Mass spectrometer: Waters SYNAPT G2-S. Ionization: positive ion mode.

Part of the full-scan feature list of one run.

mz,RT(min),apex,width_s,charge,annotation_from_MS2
121.064,4.70,3.0e3,20,-,
501.097,4.77,2.0e4,12,-,
165.090,4.77,6.4e3,15,-,
195.911,4.77,4.0e3,96,-,
175.075,4.77,3.6e3,15,-,
538.232,4.77,3.1e3,16,-,
341.136,4.77,2.4e3,25,-,
361.197,4.77,2.4e3,20,-,
286.200,4.83,3.8e5,16,-,
303.085,4.83,4.2e4,16,-,
325.066,4.83,5.2e3,12,-,
450.172,4.89,1.9e4,12,1,C22H28NO9+
267.119,4.89,1.4e4,20,-,
411.160,4.89,2.8e3,15,-,
407.164,4.97,1.1e4,16,1,
297.165,4.97,4.7e3,21,1,
518.073,4.97,3.0e3,12,-,
226.142,4.97,2.7e3,12,-,
409.180,4.97,2.6e3,20,-,
363.102,5.03,4.3e3,25,-,
137.987,5.03,3.7e3,190,-,
429.169,5.03,3.4e3,20,-,
295.150,5.03,3.2e3,16,-,
463.154,5.16,5.9e4,12,1,
328.209,5.16,4.5e3,16,-,
247.132,5.16,4.1e3,16,-,
265.141,5.16,3.2e3,21,-,
268.909,5.24,4.7e3,84,-,
190.932,5.24,4.6e3,96,-,
223.093,5.24,4.5e3,15,-,
113.963,5.24,3.8e3,227,-,
170.059,5.30,1.1e5,12,-,
541.127,5.30,6.3e3,16,-,
643.065,5.30,4.9e3,16,-,
115.054,5.30,4.4e3,12,-,
637.048,5.30,2.9e3,16,-,
286.199,5.36,3.4e3,20,1,
371.165,5.44,6.5e3,13,-,
310.200,5.57,1.2e5,13,-,
235.130,5.57,4.2e3,16,-,
